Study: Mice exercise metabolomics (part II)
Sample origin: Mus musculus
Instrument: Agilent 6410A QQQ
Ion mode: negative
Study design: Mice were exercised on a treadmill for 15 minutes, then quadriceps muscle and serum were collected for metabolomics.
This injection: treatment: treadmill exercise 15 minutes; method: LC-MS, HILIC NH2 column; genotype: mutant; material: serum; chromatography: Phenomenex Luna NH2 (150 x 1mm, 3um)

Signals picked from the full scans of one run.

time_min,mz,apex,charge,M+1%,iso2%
2.85,253.093,6.9e3,-,-,-
2.85,841.543,4.1e3,-,-,-
2.87,819.527,8.8e3,1,59,-
2.87,818.548,3.8e3,-,-,-
2.92,783.561,5.1e3,1,58,28
2.94,253.099,8.2e3,1,10,-
2.94,59.020,3.8e3,-,-,-
2.95,462.304,7.2e3,1,33,-
2.97,524.282,6.9e4,1,34,14
2.97,480.314,2.8e4,1,26,5
2.97,526.297,1.0e4,1,25,-
2.97,473.286,7.2e3,1,35,-
2.97,821.536,6.2e3,1,51,-
2.97,890.636,5.7e3,1,50,28
2.97,582.241,3.6e3,1,29,51
2.97,247.047,3.6e3,1,22,-
2.99,436.286,1.3e4,1,29,5
3.00,478.296,8.9e3,-,-,-
3.00,888.625,8.4e3,1,56,-
3.00,500.281,8.3e3,1,31,-
3.02,793.515,5.4e3,-,-,-
3.02,795.524,5.3e3,1,51,-
3.02,797.536,3.9e3,1,43,-
3.04,421.227,8.5e4,1,21,8
3.04,465.306,4.4e3,1,37,13
3.05,773.534,2.9e4,-,-,-
3.05,775.549,1.6e4,-,-,-
3.05,452.279,1.6e4,1,24,6
3.05,771.519,1.0e4,-,-,-
3.05,476.279,4.8e3,-,-,-
3.05,761.535,4.3e3,-,-,-
3.07,207.070,1.3e4,-,-,-
3.07,769.506,6.2e3,1,57,-
3.09,805.479,4.6e3,-,-,-
3.10,747.520,2.5e5,1,42,13
3.10,745.503,3.1e4,-,-,-
3.14,721.503,1.9e4,1,43,13
3.17,719.488,8.5e3,1,42,-
3.17,293.180,7.1e3,1,15,8
3.19,243.063,1.0e4,1,15,-
3.19,996.011,5.7e3,-,-,-
3.22,279.039,2.3e4,1,12,34
3.25,339.200,1.3e4,1,25,7
3.27,247.042,5.1e3,-,-,-
3.30,265.148,1.9e4,1,13,7
3.30,569.254,4.0e3,1,30,-
3.34,325.185,8.7e4,1,19,8
3.39,216.037,5.9e3,-,-,-
3.40,367.105,4.8e3,1,21,-
3.40,390.267,4.7e3,1,30,-
3.42,311.169,1.1e5,1,20,7
3.42,217.032,2.6e4,1,8,-
3.42,248.973,7.2e3,-,-,-
3.44,215.033,7.6e4,-,-,-
3.47,239.068,5.9e3,-,-,-
3.50,297.153,3.3e4,1,19,8
3.50,298.156,5.9e3,-,-,-
3.50,337.311,5.3e3,1,24,-
3.52,311.295,6.3e3,1,24,-
3.59,355.266,4.1e3,1,31,-
3.60,297.279,3.9e3,1,20,-
3.62,309.280,2.5e4,1,23,-
3.64,331.264,1.8e4,1,25,-
3.64,363.211,1.1e4,1,29,-
3.64,285.102,3.9e3,-,-,-
3.65,59.015,5.0e3,-,-,-
3.67,911.564,9.6e4,1,44,18
3.69,327.234,3.1e5,1,23,-
3.69,909.551,1.7e5,1,53,-
3.69,365.216,5.6e3,1,22,-
3.70,329.248,8.4e4,1,24,-
3.72,907.534,9.8e3,1,53,-
3.74,885.553,8.6e5,1,50,25
3.74,307.264,1.5e4,1,24,-
3.75,283.265,3.0e5,1,18,2
3.75,295.264,4.1e3,1,23,-
3.79,181.072,4.0e3,-,-,-
3.80,883.535,5.6e4,1,50,-
3.80,305.248,3.9e4,1,23,-
3.80,943.509,5.1e3,-,-,-
3.82,303.234,2.3e5,1,21,-
3.82,871.536,4.2e3,1,56,-
3.84,281.250,1.0e6,1,18,-
3.84,881.520,2.0e4,1,56,-
3.84,89.026,7.0e3,-,-,-
3.84,317.226,5.2e3,1,24,-
3.84,339.208,4.7e3,1,24,-
3.85,377.236,4.1e3,1,29,-
3.87,857.519,3.6e4,1,50,-
3.87,861.550,3.4e4,1,48,-
3.87,269.249,1.9e4,1,20,-
3.87,461.312,5.1e3,1,25,-
3.89,301.218,3.5e4,1,24,-
3.89,859.532,1.7e4,1,46,-
3.92,279.234,5.2e5,1,18,-
3.92,835.534,3.5e4,1,47,-
3.92,833.519,2.0e4,1,48,-
3.94,267.233,1.2e4,1,24,-
3.95,351.221,5.8e3,1,29,16
3.97,255.234,1.1e6,1,17,2
